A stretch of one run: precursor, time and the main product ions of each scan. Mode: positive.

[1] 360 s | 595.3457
strong (>30%): 125.0923 133.0967 189.1089 227.1240 245.1352 337.1039 338.1075 365.1299 369.2258 387.2355 409.2137 437.2136 593.3186 595.3521

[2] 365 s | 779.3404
strong (>30%): 437.1939 438.1927
medium (5-30%): 195.0992 309.1989 337.1031 337.1936 337.2370 365.1343 423.2351 439.2156 463.2157
weak (<5%): 367.2104 369.1100 520.8293

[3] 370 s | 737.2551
strong (>30%): 184.0698 737.2559
medium (5-30%): 177.0504 185.0672 209.1497 249.1413 265.1099 307.1945 323.2176 365.1236 457.1717 539.3826 543.2062 735.4049

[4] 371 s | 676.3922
strong (>30%): 337.1017 365.1345
medium (5-30%): 163.0711 366.1385
weak (<5%): 227.1242 335.2169 338.1096

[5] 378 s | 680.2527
strong (>30%): 337.1027 365.1342
medium (5-30%): 338.1044 366.1379

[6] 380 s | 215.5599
strong (>30%): 105.0292 160.9872 178.9982 197.0096
medium (5-30%): 137.0015 147.9792 165.9910 179.9991 183.9983 198.0115 199.0575 202.0125
weak (<5%): 199.9696

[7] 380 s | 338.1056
strong (>30%): 105.0282 149.0574 338.1052
medium (5-30%): 122.9696 127.0079 147.0433 150.0604 164.9773 174.0890 195.0750 206.0047 206.1181 219.0090 307.1889

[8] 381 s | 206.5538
strong (>30%): 105.0287 160.9860 178.9971 197.0090
medium (5-30%): 77.0343 93.0623 95.0089 106.0318 119.0773 150.0774 165.9901 179.9693 185.0038 202.0090

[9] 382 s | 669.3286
strong (>30%): 353.0768 373.2258 391.2321
medium (5-30%): 149.0553 337.1004 354.0794 355.0671 355.2131 356.2152 371.2078 374.2280 392.2333 669.3297
weak (<5%): 359.1774

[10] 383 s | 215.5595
strong (>30%): 105.0278 178.9987 197.0093
medium (5-30%): 77.0334 106.0324 160.9873 165.9894 178.9732 184.0032 197.0881 202.0079 211.0639
weak (<5%): 148.0837 193.0160

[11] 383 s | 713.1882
strong (>30%): 399.0730 417.0833
medium (5-30%): 149.0574 337.1063 338.1082 394.2565 395.2665 400.0750 401.0797 418.0869
weak (<5%): 263.1280 371.0714 393.2518 560.9867

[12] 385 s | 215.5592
strong (>30%): 105.0275 160.9885 178.9981 197.0092
medium (5-30%): 77.0331 95.0826 106.0328 106.0692 158.1117 184.0279 197.0448 199.0348 202.0116 203.0176

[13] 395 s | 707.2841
strong (>30%): 365.1332 391.2442
medium (5-30%): 184.0680 337.0986 366.1377 392.2463 393.2402
weak (<5%): 263.1405 365.1794 389.2299 395.2489

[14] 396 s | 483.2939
strong (>30%): 253.1386
medium (5-30%): 97.0954 109.0966 126.0961 161.0904 254.1409 259.2015 337.1016 338.1030 401.2972 402.3056 419.3163 429.2995 447.3021

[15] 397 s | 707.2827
strong (>30%): 365.1329 391.2455
medium (5-30%): 337.1033 338.1056 366.1348 367.1385 392.2541
weak (<5%): 184.0679 227.1244 243.1004 255.1591 353.2342 484.2420

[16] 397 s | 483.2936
strong (>30%): 253.1403
medium (5-30%): 149.0888 209.1127 213.1023 251.0695 265.0774 265.2154 303.1470 319.2217 331.2189 337.1035 338.1126 429.3004 447.3127

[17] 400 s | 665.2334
strong (>30%): 337.1055 351.1217
medium (5-30%): 338.1068 352.1248 353.1188 663.3574
weak (<5%): 138.0490 339.1096 349.1961 353.0738 353.1602 365.1252 369.2038 662.3810

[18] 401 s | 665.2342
strong (>30%): 337.1027 351.1183
medium (5-30%): 338.1047 352.1218
weak (<5%): 365.1337 663.4106

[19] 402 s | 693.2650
strong (>30%): 351.1167 365.1348
medium (5-30%): 331.1843 337.1025 352.1245 366.1383 367.1350 377.2262
weak (<5%): 109.0616 175.1077 184.0687 227.1253 353.0751 376.1675

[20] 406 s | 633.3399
strong (>30%): 319.2249 337.1040 365.1393
medium (5-30%): 165.0862 211.1299 221.1339 227.1280 305.1605 317.2081 320.2223 338.1132 408.2090 631.2743 631.4241

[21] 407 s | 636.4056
strong (>30%): 133.0807 319.2236 337.1029 365.1343
medium (5-30%): 147.0707 166.0871 177.1090 221.1355 291.2341 321.2358 338.1075 353.2130 407.1992 451.2228

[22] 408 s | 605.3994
strong (>30%): 133.0813 177.1082 337.1020 365.1348
medium (5-30%): 121.0619 131.0685 165.0914 221.1344 247.2026 283.1706 291.2308 407.1963 409.3488 495.2580

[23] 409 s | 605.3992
strong (>30%): 133.0823 337.1024
medium (5-30%): 121.0609 134.0856 177.1079 221.1378 247.2025 265.1603 283.1806 291.2299 319.2154 338.1041 365.1313 452.2345

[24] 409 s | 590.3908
strong (>30%): 121.0591 133.0815 177.1096 291.2294 307.0915 337.1035
medium (5-30%): 89.0531 131.0697 147.0750 195.1217 209.1101 247.2037 365.1338 407.2004

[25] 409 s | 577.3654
strong (>30%): 133.0819 177.1084 261.1081 291.2314 337.1028 365.1328
medium (5-30%): 121.0618 165.0886 166.0867 247.2019 283.1714 338.1037 366.1391 451.2286

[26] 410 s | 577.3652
strong (>30%): 89.0533 121.0601 133.0825 177.1089 261.1057 291.2259 337.1025 365.1378
medium (5-30%): 131.0658 221.1350 247.2048 338.1054 451.2278 495.2595

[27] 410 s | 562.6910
strong (>30%): 89.0558 121.0604 133.0818 165.0864 175.0906 177.1087 247.2025 291.2320 337.0995 407.1962 451.2295
medium (5-30%): 131.0656 292.2281 495.2531

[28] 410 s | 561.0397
strong (>30%): 133.0823 177.1080
medium (5-30%): 117.0876 121.0587 131.0656 165.0866 175.0928 221.1352 247.2063 283.1708 291.2323 337.1010 451.2331 495.2521

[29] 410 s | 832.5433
strong (>30%): 177.1087 291.2284 832.5431
medium (5-30%): 121.0559 131.0659 133.0823 233.0808 243.1457 247.2098 265.1692 317.2495 323.1800 824.5350 826.5087

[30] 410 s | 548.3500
strong (>30%): 133.0806 177.1084 291.2291 337.1017 451.2310
medium (5-30%): 89.0552 121.0605 209.1149 221.1362 233.0744 247.2001 338.1046 407.2041 495.2484

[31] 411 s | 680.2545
strong (>30%): 337.1024 365.1336
medium (5-30%): 338.1055 366.1367

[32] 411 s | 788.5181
strong (>30%): 133.0830 177.1097 221.1343 291.2284 788.5167
medium (5-30%): 89.0534 247.2020 317.2426 335.2551 365.1335 407.1990 779.9998 782.4817 786.5900

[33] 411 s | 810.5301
strong (>30%): 133.0820 291.2289 802.0190 802.5221 810.5266
medium (5-30%): 175.0923 177.1074 209.1143 221.1432 232.1268 265.1568 292.2323 353.2103 511.3630

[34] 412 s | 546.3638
strong (>30%): 89.0537 133.0822 165.0885 177.1093 221.1348 247.2024 337.1013 407.1978
medium (5-30%): 121.0580 283.1658 291.2257 338.1085 365.1281 546.3574

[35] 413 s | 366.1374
strong (>30%): 105.0294 199.0361 366.1379
medium (5-30%): 94.0592 95.0826 106.0341 110.9731 135.1125 158.0713 206.1294 221.1486 233.1916 247.1570 295.1579

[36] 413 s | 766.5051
strong (>30%): 133.0822 177.1073 221.1341 247.2060 291.2285 335.2553 365.1306 766.5042
medium (5-30%): 131.0658 175.0916 178.1116 219.1220 757.9952 758.4880

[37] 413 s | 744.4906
strong (>30%): 133.0824 175.0934 177.1090 221.1347 247.2028 291.2288 744.4883
medium (5-30%): 184.0688 210.1177 265.1618 283.1760 483.3628 735.9823 736.4781

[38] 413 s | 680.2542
strong (>30%): 337.1025 365.1336
medium (5-30%): 338.1056 366.1369

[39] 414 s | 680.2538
strong (>30%): 337.1028 365.1328
medium (5-30%): 291.2292 338.1069 366.1368
weak (<5%): 133.0806 177.1111 247.2020 339.1079

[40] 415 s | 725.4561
strong (>30%): 133.0813 175.0938 177.1094 247.2014 291.2294 725.4513
medium (5-30%): 89.0551 165.0864 166.0866 221.1353 335.2577 713.9607 722.4709 722.9900

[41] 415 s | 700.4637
strong (>30%): 133.0808 163.0715 177.1088 247.2021 291.2290 700.4648
medium (5-30%): 89.0549 165.0887 209.1145 221.1365 335.2570 343.1508 407.1957 691.9540

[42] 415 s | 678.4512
strong (>30%): 337.1024 365.1336
medium (5-30%): 133.0817 177.1090 247.2009 291.2287 338.1068 366.1368
weak (<5%): 89.0544 221.1355 367.1399 678.4496

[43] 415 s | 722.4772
strong (>30%): 133.0812 177.1096 221.1399 247.2001 291.2293 330.7348 335.2577 337.1039 722.4705
medium (5-30%): 127.1442 175.0927 365.1383 381.1156 714.4689

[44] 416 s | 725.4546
strong (>30%): 133.0816 165.0884 177.1083 193.1224 221.1323 247.2018 273.2165 291.2299 722.4698 722.9848 723.4902 725.4568
medium (5-30%): 175.0938 337.0976

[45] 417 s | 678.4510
strong (>30%): 337.1030 365.1333
medium (5-30%): 133.0817 177.1083 291.2285 338.1058 366.1361
weak (<5%): 221.1357 247.2029 339.1052

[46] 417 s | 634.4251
strong (>30%): 133.0805 177.1082 221.1371 247.2014 291.2276 335.2556 337.1020 365.1309 634.4233
medium (5-30%): 89.0534 117.0877 283.1720 292.2361 366.1371

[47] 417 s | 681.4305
strong (>30%): 337.1021 365.1335
medium (5-30%): 133.0826 247.2035 291.2305 338.1054 366.1371
weak (<5%): 177.1107 221.1381 339.1049

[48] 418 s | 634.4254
strong (>30%): 133.0815 177.1073 209.1141 247.2059 291.2302 337.1037 365.1356
medium (5-30%): 89.0562 121.0596 131.0681 175.0929 265.1675 283.1718 634.4326

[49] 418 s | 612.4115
strong (>30%): 89.0563 133.0822 165.0874 177.1095 221.1358 247.2008 273.2200 291.2268
medium (5-30%): 121.0605 175.0903 209.1135 335.2562 337.1015 451.2224

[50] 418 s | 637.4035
strong (>30%): 121.0607 133.0830 165.0866 177.1083 221.1375 247.2022 265.1642 273.2184 291.2286 337.1009 365.1356 407.2025 451.2237
medium (5-30%): 210.1127

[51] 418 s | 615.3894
strong (>30%): 133.0821 165.0862 175.0925 177.1086 221.1362 247.2066 283.1708 291.2290 495.2548
medium (5-30%): 89.0546 265.1630 451.2271 603.9003 615.3829

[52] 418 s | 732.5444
strong (>30%): 133.0830 184.0703 732.5488
medium (5-30%): 89.0557 169.1897 177.1090 185.0731 239.1429 301.2719 309.1873 337.0971 421.2304 715.5117 717.5336

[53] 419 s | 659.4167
strong (>30%): 133.0828 165.0887 177.1065 247.2015 291.2267 365.1333 461.3646 462.3663
medium (5-30%): 89.0539 221.1341 239.1441 309.1984 451.2288 656.4267

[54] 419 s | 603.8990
strong (>30%): 133.0810 177.1105 337.1010 365.1316
medium (5-30%): 87.0386 165.0861 166.0863 221.1341 247.2029 261.1105 291.1970 291.2287 338.1028 426.3463

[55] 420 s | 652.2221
strong (>30%): 337.1021
medium (5-30%): 338.1054 649.4478 650.4488

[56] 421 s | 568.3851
strong (>30%): 133.0820 149.0559 193.0807 291.2309
medium (5-30%): 89.0548 165.0901 177.1106 199.1228 221.1349 235.1280 247.2000 254.1386 283.1709 292.2296

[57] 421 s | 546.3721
strong (>30%): 121.0603 133.0810 163.0721 177.1107 221.1354 247.2022 291.2297 337.1031 365.1312
medium (5-30%): 149.0552 165.0890 283.1721 321.2376 495.2558

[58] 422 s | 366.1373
strong (>30%): 105.0308 366.1366
medium (5-30%): 77.0336 98.0984 105.0615 162.9698 164.0759 177.0383 216.0513 243.0941 286.1360 313.0874 337.2026 355.2335

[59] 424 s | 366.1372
strong (>30%): 105.0285 366.1362
medium (5-30%): 102.0264 106.0305 107.0359 149.0260 163.0688 215.0295 219.0162 227.0569 243.0979 244.0953 257.0392 321.1256

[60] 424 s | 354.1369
strong (>30%): 105.0294 163.0724
medium (5-30%): 105.0634 106.0333 149.0573 164.0759 181.0343 199.0378 201.0385 303.0708 319.2001 337.2072 343.0988 344.1056

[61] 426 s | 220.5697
strong (>30%): 105.0295 197.0089 215.0184
medium (5-30%): 98.9501 135.0410 136.9671 160.9856 165.9847 179.0026 179.9981 199.0403 202.0111 216.0194
weak (<5%): 130.9963

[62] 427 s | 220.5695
strong (>30%): 105.0297 215.0199
medium (5-30%): 95.0232 147.9748 160.9890 161.9904 163.0705 178.9968 183.9977 187.0541 197.0082 202.0176 216.0218 219.0130

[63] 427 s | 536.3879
strong (>30%): 133.0809 163.0700 177.1114 362.1246 503.1353
medium (5-30%): 89.0540 105.0283 221.1382 301.1060 365.1336 399.1086 504.1349 521.1459 533.3428

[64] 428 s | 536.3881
strong (>30%): 133.0814 177.1103 362.1251 522.1436
medium (5-30%): 89.0545 105.0300 163.0692 221.1356 241.2126 283.1754 301.1010 315.2866 365.1385 503.1411

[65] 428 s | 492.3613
strong (>30%): 133.0819 177.1083
medium (5-30%): 117.0883 131.0672 175.0910 205.1411 221.1347 239.1490 283.1699 321.2424 335.2152 371.2307 481.2648 489.3046

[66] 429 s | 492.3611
strong (>30%): 133.0832 177.1085 221.1356
medium (5-30%): 89.0519 135.0978 155.0892 175.0908 180.1343 199.1253 239.1481 283.1733 365.1313 455.3325 489.3430

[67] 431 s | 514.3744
strong (>30%): 89.0550 133.0821 177.1069
medium (5-30%): 111.1123 117.0888 169.1924 221.1344 227.1229 239.1449 265.1584 283.1715 327.1956 328.1994 495.3856

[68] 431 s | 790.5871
strong (>30%): 117.0858 133.0816 177.1085 184.0703 221.1347 773.5593 790.5817
medium (5-30%): 89.0542 131.0644 134.0828 161.1124 265.1589 315.2836 366.1438

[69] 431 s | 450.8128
strong (>30%): 89.0564 133.0812 241.2137
medium (5-30%): 90.0584 117.0889 127.1459 134.0867 175.0949 177.1047 221.1359 287.1470 337.1992 359.1871 371.2537

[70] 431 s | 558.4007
strong (>30%): 133.0817 177.1081 221.1361 307.2642 371.2276 539.4111 556.4426
medium (5-30%): 89.0535 169.1923 327.1958 372.2258 419.3852 477.3876 543.4711

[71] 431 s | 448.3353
strong (>30%): 133.0805 177.1120
medium (5-30%): 89.0578 199.1115 221.1344 222.1420 277.2151 331.1707 339.1474 349.0832 355.2649 371.2391 401.2592 428.3699

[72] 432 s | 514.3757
strong (>30%): 133.0818 177.1084
medium (5-30%): 89.0546 175.0916 221.1361 239.1426 265.1616 289.1539 309.1911 327.1956 353.2137 495.3902 503.3033 512.4172

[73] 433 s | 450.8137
strong (>30%): 133.0809 177.1083 241.2135
medium (5-30%): 85.0946 89.0527 117.0861 124.0833 159.1031 188.1147 210.1113 265.1603 337.2089 353.1707 435.3435

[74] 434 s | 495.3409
strong (>30%): 89.0541 133.0816 177.1073 241.2158
medium (5-30%): 131.0669 199.1228 221.1352 239.1415 271.2645 333.1884 427.3218 487.3167 493.2180 495.3413

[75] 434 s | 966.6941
strong (>30%): 133.0815 177.1081 966.6872
medium (5-30%): 117.0866 131.0654 135.0959 161.1138 221.1333 265.1608 271.2634 283.1719 354.2180 385.1749 949.6542

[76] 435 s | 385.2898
strong (>30%): 385.2903
medium (5-30%): 173.1295 189.0366 233.0667 319.1955 337.2027 341.2341
weak (<5%): 77.0339 84.9564 105.0564 135.1044 231.1940 269.1345 355.2137

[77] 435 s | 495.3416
strong (>30%): 133.0829 177.1082 241.2143
medium (5-30%): 87.0388 89.0538 188.1035 195.1215 199.1219 239.1503 242.2177 283.1708 377.2236 419.2206 493.2180

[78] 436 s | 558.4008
strong (>30%): 133.0819 177.1087
medium (5-30%): 89.0556 149.0561 163.0721 183.2104 221.1361 271.2554 283.1712 365.1551 371.2267 539.3220 539.4109 556.4277

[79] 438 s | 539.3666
strong (>30%): 133.0822 177.1084 241.2123 537.3316
medium (5-30%): 89.0547 242.2137 283.1677 289.1525 333.1856 337.1054 337.2046 339.2435 355.1029 428.2746

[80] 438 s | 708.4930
strong (>30%): 365.1335 708.4938
medium (5-30%): 337.0987 366.1365
weak (<5%): 184.0696 338.1075 367.1388 395.2688 705.4780 706.4816

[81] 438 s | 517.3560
strong (>30%): 89.0554 133.0815 177.1075 221.1361
medium (5-30%): 144.0746 210.1152 227.2326 245.1304 283.1670 289.1547 316.1762 333.1864 375.1953 417.2316

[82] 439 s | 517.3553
strong (>30%): 89.0557 133.0821 177.1076 333.1829
medium (5-30%): 134.0826 144.0750 178.1114 221.1378 239.1451 271.2592 283.1711 289.1602 377.2139 515.3662

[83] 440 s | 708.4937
strong (>30%): 708.4927
medium (5-30%): 337.1042 365.1339 366.1377
weak (<5%): 184.0718 338.0984 705.4741 706.4760

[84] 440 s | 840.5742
strong (>30%): 840.5732
weak (<5%): 95.0846 117.0853 133.0822 175.0891 177.1063 178.1076 245.1445 337.1013 457.3331 458.3242 619.2828 836.6261 837.6330

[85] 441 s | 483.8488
strong (>30%): 133.0813 177.1086 283.1762 465.3765
medium (5-30%): 89.0547 178.1114 195.1229 221.1366 277.1803 284.1754 337.1025 450.2791 466.3802 482.3265

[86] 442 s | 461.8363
strong (>30%): 89.0538 133.0820 177.1121 277.1833 459.3233
medium (5-30%): 80.0465 165.0864 221.1367 278.1826 279.1846 319.2212 419.2184 441.3168 460.2949

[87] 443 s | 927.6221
strong (>30%): 927.6236
medium (5-30%): 133.0831 177.1091 631.4149 632.4213 906.6492 923.6629 924.6773 925.6811
weak (<5%): 117.0841 183.2070 337.1110 923.0165 924.0349

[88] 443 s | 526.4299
strong (>30%): 89.0544 133.0830 177.1093 184.0695 327.1968 509.4072
medium (5-30%): 90.0584 104.1029 111.1130 134.0832 195.1159 221.1362 239.1465 510.4070

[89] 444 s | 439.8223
strong (>30%): 133.0816 177.1104 239.1438 421.3531 422.3537
medium (5-30%): 89.0547 102.0618 111.1120 134.0885 187.1506 221.1342 221.1503 240.1504 353.1935

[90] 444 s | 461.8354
strong (>30%): 133.0821 177.1086 459.3223
medium (5-30%): 89.0523 155.1049 173.1223 221.1377 277.1931 303.0175 319.2172 399.2949 441.3065 460.2896 460.3287

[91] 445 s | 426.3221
strong (>30%): 89.0539 133.0806 177.1089 283.1741
medium (5-30%): 111.1117 115.0625 183.0800 217.1158 239.1534 298.1680 303.1524 327.2061 334.1830 406.2599

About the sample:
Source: Homo sapiens
Acquired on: maXis
Study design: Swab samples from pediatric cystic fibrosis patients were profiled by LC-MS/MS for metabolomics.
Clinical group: pediatric cystic fibrosis
Method: maXis LC-MS/MS
Project: Pediatric CF samples
Tags: Cystic fibrosis, pediatric
